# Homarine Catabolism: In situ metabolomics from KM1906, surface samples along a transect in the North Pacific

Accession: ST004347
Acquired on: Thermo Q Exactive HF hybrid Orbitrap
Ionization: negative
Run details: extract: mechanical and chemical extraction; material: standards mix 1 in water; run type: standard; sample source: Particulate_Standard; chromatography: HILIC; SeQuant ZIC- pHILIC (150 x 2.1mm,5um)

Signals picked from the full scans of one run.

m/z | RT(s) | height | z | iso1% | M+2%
187.061 | 448 | 6.4e4 | - | - | -
438.074 | 448 | 9.9e4 | - | - | -
311.902 | 448 | 9.2e4 | - | - | -
68.013 | 448 | 7.3e4 | - | - | -
143.045 | 448 | 7.2e4 | - | - | -
269.249 | 448 | 5.4e4 | - | - | -
65.013 | 449 | 6.8e4 | - | - | -
61.017 | 450 | 2.5e5 | - | - | -
160.097 | 450 | 1.3e5 | - | - | -
93.044 | 450 | 7.7e4 | - | - | -
158.016 | 450 | 6.0e4 | - | - | -
277.145 | 450 | 4.2e4 | - | - | -
202.108 | 451 | 1.3e5 | - | - | -
93.017 | 451 | 6.0e4 | - | - | -
158.118 | 452 | 1.3e5 | - | - | -
351.000 | 452 | 9.8e4 | - | - | -
188.093 | 452 | 9.0e4 | - | - | -
221.154 | 452 | 6.7e4 | - | - | -
165.004 | 452 | 6.1e4 | - | - | -
204.087 | 453 | 7.3e4 | - | - | -
144.975 | 453 | 6.6e4 | - | - | -
63.961 | 453 | 6.2e4 | - | - | -
117.003 | 453 | 5.8e4 | - | - | -
82.029 | 454 | 7.6e4 | - | - | -
143.071 | 454 | 5.1e4 | - | - | -
109.941 | 455 | 4.7e4 | - | - | -
78.973 | 455 | 4.4e4 | - | - | -
151.039 | 456 | 7.4e4 | - | - | -
201.113 | 456 | 7.1e4 | - | - | -
80.011 | 456 | 8.6e4 | - | - | -
411.090 | 456 | 8.5e4 | - | - | -
116.949 | 456 | 6.1e4 | - | - | -
87.008 | 457 | 6.3e4 | - | - | -
171.102 | 457 | 5.3e4 | - | - | -
101.023 | 458 | 7.8e4 | - | - | -
238.127 | 458 | 6.6e4 | - | - | -
215.083 | 458 | 6.5e4 | - | - | -
164.035 | 459 | 1.2e5 | - | - | -
161.045 | 459 | 7.4e4 | - | - | -
61.036 | 459 | 6.7e4 | - | - | -
107.049 | 459 | 6.6e4 | - | - | -
156.943 | 460 | 2.0e5 | - | - | -
135.035 | 460 | 8.5e4 | - | - | -
112.998 | 460 | 8.1e4 | - | - | -
265.148 | 460 | 7.7e4 | - | - | -
95.028 | 460 | 6.0e4 | - | - | -
146.024 | 461 | 6.1e4 | - | - | -
283.630 | 461 | 5.5e4 | - | - | -
124.026 | 462 | 4.7e4 | - | - | -
107.035 | 463 | 2.4e5 | - | - | -
174.961 | 463 | 1.1e5 | - | - | -
68.013 | 463 | 9.5e4 | - | - | -
99.925 | 463 | 8.9e4 | - | - | -
120.056 | 463 | 8.5e4 | - | - | -
123.055 | 463 | 7.1e4 | - | - | -
145.051 | 464 | 7.2e4 | - | - | -
155.946 | 465 | 2.8e5 | - | - | -
137.035 | 465 | 5.2e4 | - | - | -
293.891 | 465 | 1.0e5 | - | - | -
136.936 | 466 | 6.9e4 | - | - | -
137.986 | 466 | 6.3e4 | - | - | -
294.889 | 467 | 8.6e4 | - | - | -
170.996 | 468 | 1.3e5 | - | - | -
212.937 | 468 | 1.1e5 | - | - | -
212.240 | 468 | 9.9e4 | - | - | -
350.861 | 468 | 9.8e4 | - | - | -
99.044 | 468 | 5.6e4 | - | - | -
93.044 | 469 | 9.7e4 | - | - | -
273.883 | 469 | 9.3e4 | - | - | -
187.061 | 469 | 5.2e4 | - | - | -
313.931 | 470 | 2.4e5 | - | - | -
370.869 | 471 | 9.9e4 | - | - | -
171.066 | 471 | 7.5e4 | - | - | -
215.082 | 471 | 5.0e4 | - | - | -
94.931 | 472 | 7.9e4 | - | - | -
196.910 | 472 | 4.8e4 | - | - | -
185.010 | 472 | 4.0e4 | - | - | -
194.939 | 473 | 1.4e5 | - | - | -
134.972 | 473 | 9.8e4 | - | - | -
61.027 | 473 | 5.8e4 | - | - | -
114.019 | 473 | 5.3e4 | - | - | -
180.958 | 473 | 5.1e4 | - | - | -
227.074 | 474 | 1.0e5 | - | - | -
227.057 | 474 | 8.1e4 | - | - | -
136.957 | 475 | 5.1e4 | - | - | -
61.036 | 475 | 4.7e4 | - | - | -
78.918 | 475 | 1.0e5 | - | - | -
117.074 | 475 | 6.5e4 | - | - | -
87.008 | 475 | 4.4e4 | - | - | -
336.899 | 476 | 1.1e5 | - | - | -
159.066 | 476 | 5.4e4 | - | - | -
107.035 | 477 | 2.7e5 | - | - | -
145.051 | 477 | 1.0e5 | - | - | -
238.127 | 477 | 6.0e4 | - | - | -
116.079 | 477 | 4.2e4 | - | - | -
268.071 | 478 | 4.5e4 | - | - | -
150.937 | 479 | 7.1e4 | - | - | -
136.040 | 480 | 3.1e5 | - | - | -
154.050 | 480 | 8.0e4 | - | - | -
364.890 | 481 | 2.4e5 | - | - | -
